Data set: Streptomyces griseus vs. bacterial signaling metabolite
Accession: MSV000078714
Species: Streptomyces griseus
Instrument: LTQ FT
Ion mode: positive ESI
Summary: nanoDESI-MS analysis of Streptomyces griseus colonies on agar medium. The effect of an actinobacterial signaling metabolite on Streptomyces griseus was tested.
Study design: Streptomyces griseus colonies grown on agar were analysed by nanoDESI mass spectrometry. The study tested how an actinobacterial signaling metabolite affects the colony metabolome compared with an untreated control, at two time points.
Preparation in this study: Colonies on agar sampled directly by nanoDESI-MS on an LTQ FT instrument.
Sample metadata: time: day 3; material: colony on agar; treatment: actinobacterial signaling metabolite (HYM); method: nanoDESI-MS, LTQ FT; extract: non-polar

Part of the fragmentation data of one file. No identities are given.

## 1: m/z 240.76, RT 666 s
mass | I
108.0036 | 25.71
133.9846 | 16.97
145.0164 | 48.32
147.0612 | 21.75
170.0576 | 17.61
171.1094 | 30.57
182.1346 | 28.37
183.1274 | 20.26
183.9673 | 92.43
211.0702 | 57.67
212.1495 | 24.80
213.1832 | 15.93
222.1083 | 22.58
223.0942 | 100.00

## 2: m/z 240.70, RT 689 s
mass | I
108.0079 | 28.81
134.1226 | 13.88
145.0010 | 41.63
171.0992 | 20.62
182.0542 | 21.74
183.1196 | 17.02
184.0663 | 73.34
185.1305 | 13.81
211.0269 | 36.30
212.0706 | 18.02
222.0998 | 20.04
222.9344 | 100.00
224.1248 | 17.27
225.1048 | 16.65

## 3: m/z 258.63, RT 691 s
mass | I
126.0244 | 4.82
144.0390 | 10.95
145.0779 | 5.46
150.0465 | 4.96
189.0691 | 5.69
200.0796 | 6.69
201.1054 | 5.64
213.1805 | 5.13
214.1669 | 9.03
222.1296 | 6.40
231.1532 | 5.23
240.1358 | 100.00
241.0412 | 75.34
242.1766 | 5.28

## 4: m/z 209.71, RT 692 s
mass | I
69.9542 | 7.62
83.9512 | 48.61
111.8796 | 4.11
124.9581 | 78.96
126.0054 | 4.02
152.9403 | 36.60
164.0982 | 8.18
166.1119 | 11.04
166.8800 | 5.18
180.9989 | 100.00
182.1541 | 15.95
191.0329 | 8.06
191.9862 | 36.47
193.0434 | 5.58

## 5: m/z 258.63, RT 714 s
mass | I
125.9938 | 9.91
141.0573 | 4.78
143.9859 | 10.16
145.0408 | 6.40
189.1900 | 6.71
200.0787 | 6.65
214.1666 | 15.04
222.1634 | 7.11
229.0763 | 6.57
230.1004 | 4.98
231.2059 | 8.11
240.0972 | 100.00
241.0361 | 87.70
242.1725 | 5.59

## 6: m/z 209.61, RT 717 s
mass | I
69.9615 | 8.95
83.9623 | 44.31
124.8582 | 81.45
126.0143 | 8.24
152.9621 | 33.13
165.0260 | 5.14
166.1328 | 5.08
167.0630 | 11.35
167.9749 | 5.57
180.9843 | 100.00
182.0669 | 28.66
191.0618 | 10.55
192.0762 | 28.59
193.1375 | 9.22

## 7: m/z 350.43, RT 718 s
mass | I
170.0139 | 62.89
203.0823 | 25.39
230.0403 | 22.51
253.2564 | 10.04
254.0985 | 45.02
259.9959 | 21.12
290.1008 | 51.90
297.2098 | 15.72
305.2360 | 40.75
306.2658 | 17.54
315.1482 | 61.08
331.1240 | 15.03
332.1453 | 78.66
333.1819 | 100.00

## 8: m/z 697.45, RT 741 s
mass | I
517.3134 | 48.90
535.0473 | 13.11
536.2844 | 8.41
577.1875 | 100.00
578.2308 | 32.69
637.3024 | 58.25
638.2295 | 18.59
652.3704 | 87.11
653.2656 | 33.35
654.1121 | 21.80
655.3513 | 41.60
678.3684 | 26.42
679.3445 | 56.64
680.2644 | 28.27

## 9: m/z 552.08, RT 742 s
mass | I
372.1881 | 37.13
404.9870 | 23.10
436.2208 | 24.48
437.1753 | 39.50
507.2409 | 31.20
509.3290 | 40.53
519.3094 | 41.50
520.3271 | 24.89
521.3019 | 26.93
533.2785 | 100.00
534.2202 | 96.63
535.3588 | 86.43
537.1834 | 99.32
538.2703 | 23.16

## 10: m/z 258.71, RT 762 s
mass | I
126.0296 | 6.34
144.0008 | 10.02
145.0076 | 5.64
189.0915 | 5.58
200.1344 | 8.06
202.1532 | 6.00
214.1124 | 12.40
222.0728 | 5.43
223.0469 | 6.32
229.2478 | 5.10
230.1640 | 5.29
240.0732 | 100.00
240.9894 | 76.76
242.0796 | 7.15

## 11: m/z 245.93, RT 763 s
mass | I
120.0366 | 20.98
155.9327 | 19.92
181.1075 | 30.22
185.9882 | 5.65
200.1333 | 9.03
203.0851 | 9.25
204.0149 | 7.49
216.0436 | 4.34
217.0240 | 100.00
218.0962 | 18.54
219.0986 | 5.69
227.1107 | 40.50
228.1321 | 64.01
229.0855 | 24.46

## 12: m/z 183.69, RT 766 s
mass | I
69.9353 | 30.00
83.9947 | 10.31
124.9537 | 16.27
136.9479 | 16.64
138.0710 | 35.08
141.8638 | 6.43
142.8779 | 89.21
155.0651 | 92.43
156.0991 | 32.13
165.0499 | 61.87
166.0664 | 100.00
167.1750 | 17.66
168.0898 | 24.95
169.0838 | 32.20
